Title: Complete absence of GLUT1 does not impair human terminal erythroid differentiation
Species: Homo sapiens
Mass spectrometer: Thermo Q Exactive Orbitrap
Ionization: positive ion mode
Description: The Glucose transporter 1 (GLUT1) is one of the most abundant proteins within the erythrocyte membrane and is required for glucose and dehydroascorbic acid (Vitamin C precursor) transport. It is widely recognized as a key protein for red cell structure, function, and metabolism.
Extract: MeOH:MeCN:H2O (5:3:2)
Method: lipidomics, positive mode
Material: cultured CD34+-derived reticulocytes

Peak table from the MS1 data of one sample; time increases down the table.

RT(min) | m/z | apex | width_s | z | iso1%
1.99 | 636.3862 | 2.1e5 | 5 | - | -
1.99 | 300.2893 | 1.9e5 | 4 | - | -
1.99 | 491.3480 | 1.2e5 | 18 | 1 | 32
1.99 | 565.3492 | 8.8e4 | 8 | - | -
1.99 | 551.3864 | 8.3e4 | 8 | - | -
1.99 | 636.4575 | 7.5e4 | 10 | - | -
1.99 | 677.4567 | 7.5e4 | 6 | - | -
1.99 | 399.3578 | 6.4e4 | 5 | - | -
1.99 | 549.3754 | 5.4e4 | 8 | - | -
1.99 | 864.5575 | 4.7e4 | 10 | - | -
2.01 | 473.3227 | 1.8e5 | 4 | - | -
2.01 | 184.0730 | 1.8e5 | 8 | - | -
2.01 | 506.3614 | 1.4e5 | 5 | - | -
2.01 | 636.4232 | 1.2e5 | 4 | - | -
2.01 | 541.4209 | 1.1e5 | 8 | - | -
2.01 | 794.5532 | 1.1e5 | 8 | - | -
2.01 | 521.3233 | 1.0e5 | 8 | - | -
2.01 | 505.3492 | 1.0e5 | 8 | - | -
2.01 | 311.2941 | 8.9e4 | 12 | - | -
2.01 | 788.5088 | 8.1e4 | 8 | - | -
2.01 | 295.2264 | 7.7e4 | 6 | - | -
2.01 | 353.3410 | 6.8e4 | 10 | - | -
2.01 | 804.5367 | 6.5e4 | 16 | - | -
2.01 | 168.1018 | 5.1e4 | 149 | - | -
2.01 | 676.4178 | 4.9e4 | 13 | - | -
2.01 | 878.5385 | 3.8e4 | 9 | - | -
2.01 | 170.0941 | 2.5e4 | 18 | - | -
2.03 | 703.5368 | 2.3e5 | 4 | - | -
2.03 | 439.3414 | 2.1e5 | 5 | - | -
2.03 | 690.4691 | 1.6e5 | 5 | - | -
2.03 | 461.3235 | 1.5e5 | 9 | - | -
2.03 | 848.5632 | 1.4e5 | 9 | 1 | 53
2.03 | 477.2971 | 1.3e5 | 6 | - | -
2.03 | 592.3966 | 1.0e5 | 6 | 1 | 49
2.03 | 501.3323 | 9.9e4 | 8 | 2 | 65
2.03 | 876.5225 | 6.3e4 | 8 | - | -
2.03 | 648.4226 | 5.2e4 | 23 | - | -
2.03 | 918.6058 | 3.6e4 | 14 | - | -
2.03 | 632.3916 | 3.2e4 | 10 | - | -
2.03 | 822.5463 | 3.2e4 | 5 | - | -
2.03 | 704.4480 | 2.8e4 | 6 | - | -
2.05 | 429.2970 | 2.0e5 | 5 | - | -
2.05 | 219.1738 | 1.9e5 | 5 | - | -
2.05 | 550.3864 | 1.7e5 | 8 | - | -
2.05 | 417.2989 | 9.0e4 | 18 | - | -
2.05 | 714.4751 | 8.0e4 | 8 | - | -
2.05 | 341.1745 | 7.5e4 | 4 | - | -
2.05 | 673.4518 | 7.3e4 | 5 | - | -
2.05 | 357.2997 | 7.3e4 | 5 | - | -
2.05 | 734.4948 | 7.2e4 | 9 | - | -
2.05 | 846.5488 | 7.0e4 | 14 | 1 | 60
2.05 | 702.4689 | 3.9e4 | 16 | - | -
2.07 | 412.3419 | 2.2e5 | 8 | - | -
2.07 | 453.3683 | 1.6e5 | 9 | - | -
2.07 | 385.3786 | 1.2e5 | 4 | - | -
2.07 | 376.3185 | 9.9e4 | 5 | - | -
2.07 | 319.2995 | 6.2e4 | 5 | - | -
2.07 | 212.2007 | 4.6e4 | 5 | - | -
2.07 | 688.4534 | 4.1e4 | 12 | - | -
2.07 | 199.0753 | 3.6e4 | 55 | - | -
2.07 | 804.4999 | 2.9e4 | 14 | - | -
2.09 | 469.4116 | 2.2e5 | 4 | - | -
2.09 | 431.0680 | 1.8e5 | 5 | - | -
2.09 | 313.2734 | 1.4e5 | 13 | - | -
2.09 | 393.3473 | 9.4e4 | 7 | - | -
2.09 | 355.0697 | 8.9e4 | 7 | - | -
2.09 | 353.2663 | 8.0e4 | 5 | - | -
2.09 | 368.3157 | 7.1e4 | 8 | - | -
2.09 | 431.2751 | 7.1e4 | 12 | - | -
2.09 | 435.2703 | 4.0e4 | 34 | - | -
2.09 | 606.4132 | 3.2e4 | 11 | - | -
2.12 | 282.2791 | 1.6e5 | 5 | - | -
2.14 | 636.4234 | 1.2e5 | 9 | - | -
2.14 | 349.2373 | 5.0e4 | 8 | - | -
2.14 | 852.5951 | 4.0e4 | 7 | - | -
2.14 | 862.5427 | 3.1e4 | 5 | - | -
2.14 | 263.1594 | 2.7e4 | 20 | - | -
2.14 | 218.1065 | 2.6e4 | 35 | - | -
2.16 | 715.5381 | 1.1e5 | 5 | - | -
2.16 | 717.5537 | 1.1e5 | 5 | - | -
2.16 | 703.5380 | 9.7e4 | 4 | - | -
2.16 | 858.5129 | 8.0e4 | 5 | - | -
2.16 | 580.3969 | 7.4e4 | 7 | - | -
2.16 | 407.3149 | 4.4e4 | 13 | - | -
2.16 | 452.2641 | 4.4e4 | 7 | - | -
2.16 | 381.3151 | 3.1e4 | 8 | - | -
2.16 | 265.2526 | 3.0e4 | 7 | - | -
2.16 | 433.2942 | 2.2e4 | 7 | - | -
2.16 | 197.1172 | 2.2e4 | 13 | - | -
2.18 | 592.3972 | 2.2e5 | 7 | - | -
2.18 | 860.5293 | 1.0e5 | 13 | - | -
2.18 | 892.5900 | 9.2e4 | 11 | 1 | 48
2.18 | 920.6215 | 5.9e4 | 9 | 1 | 56
2.18 | 900.5949 | 5.2e4 | 13 | - | -
2.18 | 372.3472 | 5.1e4 | 7 | - | -
2.18 | 539.4776 | 4.6e4 | 7 | - | -
2.18 | 325.3102 | 2.7e4 | 9 | - | -
2.18 | 457.2907 | 2.6e4 | 7 | - | -
2.20 | 874.5799 | 1.0e5 | 18 | 1 | 52
2.20 | 776.5426 | 9.8e4 | 13 | 1 | 48
2.20 | 786.5272 | 8.5e4 | 9 | 1 | 45
2.20 | 704.4854 | 6.0e4 | 7 | - | -
2.20 | 483.4271 | 5.2e4 | 8 | - | -
2.20 | 890.5739 | 4.1e4 | 21 | - | -
2.20 | 888.5579 | 3.6e4 | 8 | - | -
2.23 | 876.5949 | 2.0e5 | 10 | 1 | 55
2.23 | 772.5158 | 1.6e5 | 5 | - | -
2.23 | 706.5010 | 1.2e5 | 8 | - | -
2.23 | 459.2681 | 5.3e4 | 13 | - | -
2.23 | 517.3180 | 5.0e4 | 7 | - | -
2.23 | 1117.2439 | 2.4e4 | 12 | - | -
2.23 | 339.3259 | 2.3e4 | 7 | - | -
2.25 | 399.3257 | 1.4e5 | 10 | 1 | 33
2.25 | 340.3937 | 1.2e5 | 5 | - | -
2.25 | 270.2790 | 7.8e4 | 5 | - | -
2.25 | 872.5642 | 6.1e4 | 27 | - | -
2.25 | 816.5371 | 5.5e4 | 8 | - | -
2.25 | 902.6106 | 5.3e4 | 12 | - | -
2.25 | 786.4915 | 4.7e4 | 9 | - | -
2.25 | 385.2341 | 4.3e4 | 8 | - | -
2.25 | 421.3057 | 4.1e4 | 5 | - | -
2.25 | 854.5535 | 4.0e4 | 17 | - | -
2.25 | 234.0521 | 2.9e4 | 9 | - | -
2.25 | 193.1223 | 2.3e4 | 21 | - | -
2.25 | 158.1540 | 2.0e4 | 10 | - | -
2.25 | 297.2255 | 1.8e4 | 9 | - | -
2.27 | 226.1801 | 2.2e5 | 5 | - | -
2.27 | 646.4438 | 1.9e5 | 4 | - | -
2.27 | 271.2266 | 1.6e5 | 5 | - | -
2.27 | 463.3776 | 1.6e5 | 7 | - | -
2.27 | 458.4717 | 1.6e5 | 4 | - | -
2.27 | 209.1536 | 1.6e5 | 5 | - | -
2.27 | 856.5694 | 1.3e5 | 23 | 1 | 52
2.27 | 211.1691 | 1.2e5 | 5 | - | -
2.27 | 413.3409 | 1.1e5 | 12 | - | -
2.27 | 441.3726 | 1.0e5 | 5 | - | -
2.27 | 620.4287 | 9.5e4 | 7 | - | -
2.27 | 184.1696 | 3.1e4 | 16 | - | -
2.27 | 279.1482 | 2.8e4 | 21 | - | -
2.29 | 812.5414 | 1.9e5 | 10 | - | -
2.29 | 395.3884 | 8.1e4 | 5 | - | -
2.29 | 429.0885 | 6.7e4 | 5 | - | -
2.29 | 314.3415 | 6.4e4 | 7 | - | -
2.29 | 861.5327 | 5.1e4 | 12 | - | -
2.29 | 832.5312 | 4.8e4 | 8 | - | -
2.29 | 904.6253 | 4.8e4 | 17 | - | -
2.29 | 844.5683 | 3.6e4 | 13 | - | -
2.29 | 830.5161 | 3.3e4 | 8 | - | -
2.31 | 863.6188 | 7.3e4 | 9 | 1 | 74
2.31 | 298.3466 | 6.0e4 | 34 | - | -
2.31 | 744.5167 | 4.0e4 | 13 | - | -
2.31 | 493.3125 | 2.3e4 | 10 | - | -
2.31 | 139.0753 | 2.1e4 | 17 | - | -
2.33 | 592.4329 | 2.2e5 | 5 | - | -
2.33 | 848.6099 | 1.2e5 | 5 | - | -
2.33 | 846.5883 | 9.3e4 | 7 | - | -
2.33 | 774.5262 | 5.9e4 | 16 | 1 | 47
2.33 | 539.4420 | 5.3e4 | 4 | - | -
2.33 | 870.5530 | 3.8e4 | 10 | - | -
2.33 | 225.1596 | 3.4e4 | 39 | - | -
2.33 | 445.2548 | 3.1e4 | 10 | - | -
2.33 | 531.3289 | 2.6e4 | 7 | - | -
2.33 | 173.1284 | 2.4e4 | 18 | - | -
2.36 | 597.5313 | 1.5e5 | 4 | - | -
2.36 | 688.4541 | 1.3e5 | 4 | - | -
2.36 | 399.1774 | 9.6e4 | 21 | - | -
2.36 | 507.2857 | 8.9e4 | 5 | - | -
2.36 | 473.2647 | 8.9e4 | 47 | 1 | 33
2.36 | 441.2242 | 8.1e4 | 21 | - | -
2.36 | 483.2716 | 7.9e4 | 8 | - | -
2.36 | 567.3433 | 6.3e4 | 9 | - | -
2.36 | 423.2136 | 5.9e4 | 9 | - | -
2.36 | 634.4440 | 5.6e4 | 7 | - | -
2.36 | 389.2277 | 4.7e4 | 32 | - | -
2.36 | 715.4878 | 4.7e4 | 5 | - | -
2.36 | 381.1669 | 4.7e4 | 7 | - | -
2.36 | 445.2327 | 4.5e4 | 83 | - | -
2.36 | 489.2248 | 4.1e4 | 8 | - | -
2.36 | 377.2284 | 3.9e4 | 21 | - | -
2.36 | 447.2699 | 3.8e4 | 24 | - | -
2.36 | 399.2275 | 3.7e4 | 18 | - | -
2.36 | 489.2805 | 3.2e4 | 17 | - | -
2.36 | 873.5675 | 3.2e4 | 16 | - | -
2.36 | 415.1517 | 3.1e4 | 5 | - | -
2.36 | 183.0098 | 3.1e4 | 20 | - | -
2.36 | 421.2548 | 2.7e4 | 14 | - | -
2.36 | 397.1411 | 2.7e4 | 8 | - | -
2.36 | 173.0960 | 2.5e4 | 14 | - | -
2.36 | 147.1572 | 2.4e4 | 8 | - | -
2.36 | 503.2960 | 2.3e4 | 7 | - | -
2.36 | 267.1590 | 2.3e4 | 20 | - | -
2.36 | 185.1172 | 2.2e4 | 8 | - | -
2.36 | 283.1749 | 2.2e4 | 8 | - | -
2.38 | 507.4158 | 1.4e5 | 5 | - | -
2.38 | 449.3613 | 1.3e5 | 5 | - | -
2.38 | 341.3047 | 1.1e5 | 10 | - | -
2.40 | 339.2893 | 4.1e4 | 23 | - | -
2.42 | 399.3256 | 1.8e5 | 5 | - | -
2.42 | 748.5470 | 1.1e5 | 5 | - | -
2.42 | 814.5211 | 9.2e4 | 8 | - | -
2.42 | 882.5829 | 5.0e4 | 20 | - | -
2.42 | 581.5245 | 3.9e4 | 9 | - | -
2.44 | 826.5216 | 2.3e5 | 5 | 1 | 42
2.44 | 463.3773 | 2.3e5 | 5 | - | -
2.44 | 365.3200 | 1.8e5 | 5 | - | -
2.44 | 139.0388 | 1.6e5 | 4 | - | -
2.44 | 728.5210 | 1.3e5 | 5 | - | -
2.44 | 772.5125 | 1.3e5 | 15 | 1 | 49
2.44 | 746.5313 | 1.1e5 | 6 | 1 | 40
2.44 | 843.6552 | 1.1e5 | 5 | - | -
2.44 | 816.5380 | 9.0e4 | 12 | 1 | 49
2.44 | 730.5362 | 8.6e4 | 10 | - | -
2.44 | 888.6303 | 6.7e4 | 10 | 1 | 72
2.44 | 884.5996 | 6.6e4 | 17 | - | -
2.44 | 799.5298 | 4.6e4 | 13 | - | -
2.44 | 269.2108 | 4.6e4 | 145 | - | -
2.44 | 461.3610 | 4.5e4 | 5 | - | -
2.44 | 850.5209 | 4.3e4 | 5 | - | -
2.44 | 170.1538 | 4.1e4 | 69 | - | -
2.44 | 448.2693 | 4.0e4 | 100 | - | -
2.44 | 229.1434 | 3.4e4 | 34 | - | -
2.44 | 223.1690 | 2.8e4 | 14 | - | -
2.44 | 1117.2406 | 2.6e4 | 12 | - | -
2.44 | 420.2470 | 2.6e4 | 16 | - | -
2.46 | 786.5261 | 1.4e5 | 5 | - | -
2.46 | 886.6152 | 1.2e5 | 9 | 1 | 55
2.46 | 844.5331 | 1.2e5 | 8 | 1 | 58
2.46 | 783.5720 | 8.2e4 | 6 | - | -
2.46 | 885.5471 | 5.9e4 | 6 | - | -
2.46 | 868.6043 | 5.6e4 | 12 | - | -
2.46 | 570.4561 | 3.9e4 | 35 | - | -
2.46 | 179.1065 | 3.6e4 | 23 | - | -
2.46 | 255.1953 | 3.1e4 | 25 | - | -
2.46 | 824.5403 | 3.0e4 | 10 | - | -
2.46 | 512.4150 | 3.0e4 | 14 | - | -
2.46 | 430.2589 | 2.7e4 | 13 | - | -
2.46 | 200.0957 | 2.5e4 | 30 | - | -
2.48 | 966.6288 | 1.7e5 | 8 | 1 | 63
2.48 | 830.5935 | 1.4e5 | 12 | 1 | 46
2.48 | 399.3463 | 1.0e5 | 6 | - | -
2.48 | 770.4954 | 6.6e4 | 16 | - | -
2.48 | 762.5605 | 6.4e4 | 19 | - | -
2.48 | 241.1793 | 5.8e4 | 8 | - | -
2.48 | 828.5729 | 4.3e4 | 15 | - | -
2.48 | 171.1014 | 4.3e4 | 83 | - | -
2.48 | 981.2770 | 2.7e4 | 10 | - | -
2.48 | 443.2751 | 2.4e4 | 17 | - | -
2.51 | 312.3257 | 2.2e5 | 8 | - | -
2.51 | 717.5530 | 1.4e5 | 5 | - | -
2.51 | 754.5366 | 1.3e5 | 8 | - | -
2.51 | 259.1692 | 8.6e4 | 5 | - | -
2.53 | 832.6126 | 1.8e5 | 8 | - | -
2.53 | 463.3526 | 1.6e5 | 6 | - | -
2.53 | 934.6729 | 1.6e5 | 5 | - | -
2.53 | 437.4350 | 6.6e4 | 5 | - | -
2.53 | 527.3182 | 3.4e4 | 40 | - | -
2.55 | 361.2732 | 1.7e5 | 9 | - | -
2.55 | 794.5298 | 1.6e5 | 9 | - | -
2.55 | 754.5011 | 1.5e5 | 6 | - | -
2.55 | 784.5464 | 1.0e5 | 26 | 1 | 60
2.55 | 181.1221 | 3.4e4 | 116 | - | -
2.55 | 128.1070 | 2.5e4 | 6 | - | -
2.57 | 590.4770 | 1.3e5 | 10 | - | -
2.57 | 822.5619 | 1.2e5 | 19 | 1 | 40
2.57 | 770.5677 | 1.0e5 | 12 | 1 | 47
2.57 | 800.5414 | 1.0e5 | 22 | - | -
2.57 | 282.2787 | 8.0e4 | 6 | - | -
2.57 | 209.2010 | 6.9e4 | 58 | - | -
2.57 | 256.1839 | 6.2e4 | 54 | - | -
2.57 | 870.6191 | 4.2e4 | 14 | - | -
2.57 | 211.1327 | 3.5e4 | 108 | - | -
2.57 | 182.1902 | 3.4e4 | 14 | - | -
2.59 | 464.3723 | 1.9e5 | 8 | 1 | 37
2.59 | 780.5156 | 9.6e4 | 10 | 1 | 36
2.59 | 828.5350 | 8.4e4 | 14 | 1 | 59
2.59 | 649.5216 | 7.1e4 | 12 | - | -
2.59 | 780.5522 | 6.4e4 | 9 | - | -
2.59 | 385.2731 | 6.1e4 | 10 | - | -
2.59 | 810.5618 | 4.4e4 | 6 | - | -
2.59 | 251.1849 | 3.1e4 | 14 | - | -
2.59 | 381.1668 | 3.0e4 | 8 | - | -
2.59 | 213.1483 | 3.0e4 | 36 | - | -
2.61 | 838.5576 | 1.8e5 | 13 | - | -
2.61 | 139.1229 | 1.7e5 | 108 | - | -
2.61 | 335.2212 | 1.4e5 | 6 | - | -
2.61 | 387.2888 | 1.2e5 | 9 | - | -
2.61 | 259.1691 | 1.1e5 | 5 | - | -
2.61 | 863.5613 | 1.0e5 | 5 | - | -
2.61 | 363.2888 | 9.7e4 | 9 | - | -
2.61 | 726.5060 | 7.0e4 | 10 | - | -
2.61 | 762.5975 | 5.1e4 | 6 | - | -
2.61 | 820.5462 | 4.5e4 | 5 | - | -
2.61 | 362.2766 | 4.4e4 | 8 | - | -
2.61 | 211.1439 | 3.3e4 | 123 | - | -
2.64 | 337.2732 | 1.3e5 | 10 | - | -
2.64 | 764.5195 | 1.2e5 | 9 | 1 | 50
2.64 | 463.3775 | 1.1e5 | 10 | - | -
2.64 | 623.5707 | 5.7e4 | 10 | - | -
2.64 | 772.5826 | 3.8e4 | 5 | - | -
2.66 | 445.3670 | 1.9e5 | 5 | - | -
2.66 | 756.5158 | 1.6e5 | 14 | 1 | 35
2.66 | 699.5423 | 1.5e5 | 8 | - | -
2.66 | 235.2377 | 1.4e5 | 28 | - | -
2.66 | 722.5094 | 8.4e4 | 9 | - | -
2.66 | 263.2689 | 8.0e4 | 31 | - | -
2.66 | 762.5040 | 7.6e4 | 10 | - | -
2.66 | 732.5159 | 5.0e4 | 18 | - | -
2.66 | 268.1037 | 5.0e4 | 143 | - | -
2.66 | 261.1801 | 4.9e4 | 56 | - | -
2.66 | 808.5471 | 3.4e4 | 13 | - | -
2.66 | 377.2279 | 3.2e4 | 17 | - | -
2.66 | 271.2264 | 3.0e4 | 15 | - | -
2.66 | 459.3058 | 3.0e4 | 17 | - | -
2.68 | 752.5206 | 2.0e5 | 4 | - | -
2.68 | 249.2533 | 1.7e5 | 33 | - | -
2.68 | 717.5530 | 1.4e5 | 6 | - | -
2.68 | 748.5229 | 1.0e5 | 9 | - | -
2.68 | 1004.6433 | 8.6e4 | 5 | - | -
2.68 | 962.7047 | 8.4e4 | 6 | - | -
2.68 | 455.3121 | 5.7e4 | 5 | - | -
2.68 | 419.3516 | 4.9e4 | 12 | - | -
2.68 | 184.1805 | 3.2e4 | 12 | - | -
2.68 | 373.2330 | 3.0e4 | 15 | - | -
2.68 | 517.3120 | 2.9e4 | 12 | - | -
2.68 | 139.0752 | 2.4e4 | 14 | - | -
2.70 | 858.6312 | 2.0e5 | 5 | - | -
2.70 | 782.5314 | 1.9e5 | 9 | 1 | 43
2.70 | 575.5026 | 1.3e5 | 5 | - | -
2.70 | 534.4509 | 1.1e5 | 4 | - | -
2.70 | 389.3044 | 1.1e5 | 9 | - | -
2.70 | 339.2889 | 1.0e5 | 12 | - | -
2.70 | 533.3418 | 5.0e4 | 12 | - | -
2.70 | 812.5775 | 4.9e4 | 10 | - | -
2.72 | 601.5177 | 1.9e5 | 5 | - | -
2.72 | 790.5591 | 1.6e5 | 6 | - | -
2.72 | 147.1571 | 3.6e4 | 14 | - | -
2.74 | 886.5574 | 2.2e5 | 5 | - | -
2.74 | 1169.7597 | 2.1e5 | 6 | 1 | 79
2.74 | 760.5115 | 1.2e5 | 6 | - | -
2.74 | 405.2592 | 3.5e4 | 18 | - | -
2.76 | 884.5406 | 2.1e5 | 6 | 1 | 58
2.76 | 679.5639 | 9.1e4 | 6 | - | -
2.76 | 399.2270 | 4.4e4 | 6 | - | -
2.76 | 491.2964 | 4.4e4 | 50 | - | -
2.76 | 403.2437 | 3.9e4 | 54 | - | -
2.76 | 150.1276 | 3.4e4 | 140 | - | -
2.76 | 503.3326 | 2.9e4 | 8 | - | -
2.79 | 860.6458 | 2.0e5 | 4 | 1 | 55
2.79 | 771.6231 | 1.5e5 | 6 | - | -
2.79 | 459.2846 | 1.2e5 | 14 | - | -
2.79 | 651.5329 | 1.1e5 | 5 | - | -
2.79 | 810.5986 | 1.1e5 | 14 | - | -
2.79 | 665.6185 | 9.1e4 | 5 | - | -
2.79 | 749.5290 | 8.5e4 | 4 | - | -
2.79 | 711.5867 | 8.2e4 | 5 | - | -
2.79 | 611.5835 | 7.9e4 | 13 | - | -
2.79 | 884.6476 | 7.6e4 | 6 | - | -
2.79 | 769.6072 | 6.6e4 | 9 | - | -
2.79 | 194.1175 | 5.0e4 | 137 | - | -
2.81 | 341.3044 | 2.3e5 | 5 | - | -
2.81 | 425.3617 | 1.2e5 | 6 | - | -
2.81 | 417.2591 | 5.4e4 | 54 | - | -
2.81 | 473.2856 | 4.1e4 | 56 | - | -
2.83 | 653.5482 | 1.7e5 | 6 | - | -
2.83 | 718.5359 | 1.5e5 | 6 | - | -
2.83 | 245.1855 | 5.1e4 | 90 | - | -
2.85 | 801.6464 | 1.3e5 | 9 | - | -
2.85 | 183.1015 | 4.2e4 | 89 | - | -
2.87 | 1266.8206 | 6.8e4 | 6 | - | -
2.87 | 169.0858 | 5.9e4 | 120 | - | -
2.89 | 786.5041 | 2.2e5 | 10 | - | -
2.89 | 829.6193 | 1.8e5 | 6 | - | -
2.89 | 183.0095 | 5.3e4 | 13 | - | -
2.89 | 137.0960 | 4.9e4 | 57 | - | -
2.91 | 755.6049 | 2.1e5 | 5 | - | -
2.91 | 719.5988 | 1.9e5 | 5 | - | -
2.91 | 722.5543 | 1.9e5 | 6 | - | -
2.91 | 225.1959 | 5.4e4 | 62 | - | -
2.93 | 752.5216 | 2.3e5 | 5 | 1 | 63
2.95 | 313.2726 | 1.8e5 | 9 | - | -
2.95 | 196.1424 | 1.6e5 | 5 | - | -
2.95 | 843.5884 | 1.5e5 | 8 | - | -
2.95 | 893.6025 | 9.0e4 | 10 | - | -
2.97 | 944.6926 | 1.2e5 | 6 | - | -
3.00 | 802.6409 | 2.1e5 | 8 | - | -
3.00 | 185.0569 | 1.2e5 | 15 | - | -
3.00 | 159.0412 | 9.9e4 | 24 | - | -
3.00 | 124.9996 | 9.6e4 | 10 | - | -
3.04 | 361.2726 | 1.9e5 | 4 | - | -
3.04 | 390.2753 | 1.4e5 | 5 | - | -
3.04 | 159.0326 | 9.6e4 | 42 | - | -
3.06 | 341.3041 | 1.3e5 | 8 | - | -
3.06 | 920.6789 | 1.2e5 | 8 | - | -
3.08 | 765.5618 | 1.2e5 | 5 | - | -
3.08 | 701.5589 | 8.2e4 | 10 | - | -
3.10 | 857.6486 | 1.9e5 | 5 | - | -
3.10 | 519.3426 | 1.5e5 | 6 | - | -
3.10 | 616.1764 | 1.1e5 | 51 | - | -
3.10 | 845.6180 | 7.0e4 | 9 | - | -
3.10 | 459.2846 | 7.0e4 | 10 | - | -
